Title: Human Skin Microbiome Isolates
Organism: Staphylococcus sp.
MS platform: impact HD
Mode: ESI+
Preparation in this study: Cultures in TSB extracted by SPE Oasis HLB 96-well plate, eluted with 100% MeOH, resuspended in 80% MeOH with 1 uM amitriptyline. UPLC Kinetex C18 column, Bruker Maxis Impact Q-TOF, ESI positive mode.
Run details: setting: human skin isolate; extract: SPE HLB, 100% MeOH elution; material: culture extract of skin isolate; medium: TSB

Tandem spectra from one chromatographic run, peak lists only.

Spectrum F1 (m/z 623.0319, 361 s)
[331.9424, 1183]
[393.9632, 2204]
[413.9698, 1398]
[415.9651, 1508]
[455.9833, 2047]
[475.9899, 2138]
[477.9844, 3645]
[540.0032, 10000]
[558.0152, 3337]
[623.0315, 8488]

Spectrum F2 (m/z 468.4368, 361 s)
[85.0289, 396]
[102.0565, 681]
[123.0881, 428]
[311.2815, 5732]
[312.2849, 1978]
[328.3105, 1256]
[368.3434, 10000]
[369.3456, 3000]
[370.3483, 599]
[468.4354, 3955]

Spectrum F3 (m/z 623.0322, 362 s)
[331.9422, 1078]
[393.9632, 2234]
[413.9709, 1628]
[415.9654, 1516]
[455.9827, 1915]
[475.9901, 2015]
[477.9846, 3702]
[540.0038, 10000]
[558.0150, 3316]
[623.0318, 8019]

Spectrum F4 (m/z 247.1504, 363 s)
[83.0226, 396]
[98.0273, 562]
[107.0307, 826]
[120.0505, 2197]
[124.0575, 10000]
[125.0598, 826]
[148.0609, 2617]
[149.0656, 390]
[154.0470, 2571]
[181.0723, 505]

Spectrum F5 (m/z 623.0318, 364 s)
[331.9427, 1456]
[393.9624, 2183]
[413.9705, 1477]
[415.9665, 1321]
[455.9832, 2162]
[475.9894, 2382]
[477.9855, 3752]
[540.0036, 10000]
[558.0138, 3037]
[623.0320, 7030]

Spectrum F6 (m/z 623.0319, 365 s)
[331.9427, 1431]
[393.9630, 2391]
[413.9698, 1640]
[415.9664, 1509]
[455.9820, 2311]
[475.9900, 2297]
[477.9854, 3757]
[540.0037, 10000]
[558.0150, 3373]
[623.0319, 7936]

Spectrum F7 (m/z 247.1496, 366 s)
[98.0271, 1176]
[103.0215, 651]
[120.0508, 2563]
[121.0530, 519]
[124.0573, 10000]
[125.0607, 618]
[148.0611, 2976]
[154.0473, 1387]
[165.0891, 756]

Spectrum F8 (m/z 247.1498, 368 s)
[70.0271, 648]
[107.0280, 592]
[120.0506, 2559]
[124.0578, 10000]
[125.0440, 670]
[125.0588, 587]
[148.0595, 2181]
[149.0626, 681]
[154.0457, 1445]
[165.0891, 1019]

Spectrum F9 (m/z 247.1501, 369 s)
[70.0256, 721]
[83.0263, 667]
[98.0254, 1211]
[107.0275, 1190]
[120.0502, 2150]
[124.0570, 10000]
[148.0588, 3394]
[154.0493, 2666]
[165.0849, 789]
[189.0938, 537]

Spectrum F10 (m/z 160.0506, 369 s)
[103.0254, 513]
[115.0228, 1990]
[117.0232, 478]
[130.0364, 10000]
[132.0528, 1653]
[142.0374, 1329]
[143.0461, 2756]
[160.0504, 3545]

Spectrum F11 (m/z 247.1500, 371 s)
[83.0254, 564]
[103.0216, 978]
[107.0278, 922]
[120.0504, 2864]
[124.0568, 10000]
[125.0584, 1171]
[148.0605, 3701]
[149.0633, 629]
[154.0482, 3127]
[165.0900, 1243]

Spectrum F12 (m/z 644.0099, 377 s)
[255.2147, 2781]
[283.2483, 10000]
[284.2504, 2029]
[285.2575, 576]
[311.2820, 3606]
[312.2821, 687]
[640.5895, 1941]
[641.4080, 6187]
[641.5897, 1065]
[642.4109, 2263]

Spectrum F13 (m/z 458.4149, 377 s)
[123.0105, 411]
[183.1244, 306]
[299.0491, 286]
[339.3158, 10000]
[340.3191, 3127]
[458.4178, 1276]

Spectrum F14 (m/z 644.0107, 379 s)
[255.2141, 2084]
[256.2220, 875]
[283.2489, 10000]
[284.2540, 2756]
[311.2804, 3582]
[312.2852, 1021]
[640.5826, 1268]
[641.4063, 3193]
[641.5852, 1049]
[642.4115, 1157]

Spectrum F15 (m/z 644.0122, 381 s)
[194.9812, 531]
[255.2173, 2903]
[283.2488, 10000]
[284.2509, 3079]
[311.2812, 2786]
[312.2868, 494]
[640.5898, 1169]
[641.4160, 1543]
[641.5934, 596]
[642.4131, 1400]

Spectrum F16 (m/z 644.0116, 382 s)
[255.2165, 3210]
[256.2216, 1339]
[283.2491, 10000]
[284.2524, 3022]
[311.2816, 3845]
[312.2846, 742]
[640.5891, 1775]
[641.4144, 1324]
[641.5857, 1057]
[642.4078, 606]

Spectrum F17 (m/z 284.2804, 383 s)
[88.0399, 1217]
[102.0581, 488]
[107.0517, 318]
[114.0624, 371]
[284.2798, 10000]

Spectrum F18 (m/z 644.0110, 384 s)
[211.1201, 394]
[255.2157, 3127]
[256.2180, 646]
[283.2489, 10000]
[284.2512, 2208]
[311.2833, 2615]
[312.2843, 853]
[640.5813, 1412]
[641.3964, 638]
[641.5876, 1462]

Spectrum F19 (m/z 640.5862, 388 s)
[255.2162, 2839]
[256.2169, 448]
[283.2491, 10000]
[284.2514, 2231]
[285.2544, 253]
[297.2584, 375]
[311.2810, 3286]
[312.2877, 781]
[640.5924, 1312]

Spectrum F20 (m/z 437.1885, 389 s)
[183.1266, 907]
[229.1382, 1199]
[267.1009, 630]
[437.1861, 10000]

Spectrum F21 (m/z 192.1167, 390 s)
[77.0025, 536]
[79.0157, 574]
[91.0198, 472]
[98.0263, 434]
[103.0211, 1799]
[105.0374, 10000]
[106.0411, 709]
[107.0164, 1143]
[135.0135, 772]

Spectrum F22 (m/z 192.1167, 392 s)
[79.0160, 1220]
[91.0199, 533]
[103.0212, 2903]
[105.0373, 10000]
[107.0166, 989]
[135.0146, 1354]
[192.1141, 561]

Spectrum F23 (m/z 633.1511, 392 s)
[223.0452, 445]
[225.0396, 434]
[284.9955, 535]
[285.9934, 331]
[301.0459, 393]
[355.0591, 423]
[357.0573, 828]
[358.0583, 453]
[360.0186, 337]
[633.1498, 10000]

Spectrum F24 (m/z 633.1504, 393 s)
[223.0446, 453]
[284.9976, 605]
[286.9937, 338]
[299.0475, 399]
[301.0480, 444]
[355.0598, 453]
[356.0609, 455]
[357.0566, 975]
[358.0574, 396]
[633.1500, 10000]

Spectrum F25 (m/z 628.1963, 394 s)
[223.0442, 5049]
[225.0250, 3350]
[266.9829, 1571]
[284.9957, 4263]
[299.0489, 6143]
[300.0491, 1421]
[355.0598, 10000]
[356.0609, 4238]
[357.0562, 2180]
[359.0190, 3013]

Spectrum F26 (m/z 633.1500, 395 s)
[223.0442, 348]
[225.0443, 338]
[284.9950, 535]
[286.9956, 421]
[299.0511, 490]
[301.0465, 374]
[355.0613, 685]
[356.0614, 641]
[357.0599, 1151]
[633.1489, 10000]

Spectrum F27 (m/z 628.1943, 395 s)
[223.0450, 6968]
[225.0244, 3938]
[281.0370, 1626]
[284.9967, 5137]
[299.0482, 6060]
[355.0601, 10000]
[356.0635, 3921]
[357.0581, 2051]
[359.0193, 2822]
[371.0929, 1888]

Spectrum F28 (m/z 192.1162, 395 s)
[79.0173, 1692]
[103.0208, 2238]
[105.0371, 10000]
[106.0398, 870]
[107.0166, 1306]
[120.0547, 454]
[135.0152, 1582]

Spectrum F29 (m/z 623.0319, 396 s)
[331.9417, 1303]
[393.9633, 2439]
[413.9700, 1587]
[415.9652, 1381]
[455.9820, 2138]
[475.9890, 2536]
[477.9845, 4156]
[540.0038, 10000]
[558.0147, 3204]
[623.0325, 7335]

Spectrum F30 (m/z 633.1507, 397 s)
[223.0440, 738]
[225.0286, 565]
[286.9936, 454]
[299.0478, 578]
[300.0512, 602]
[301.0469, 643]
[355.0592, 659]
[356.0657, 609]
[357.0597, 1250]
[633.1490, 10000]
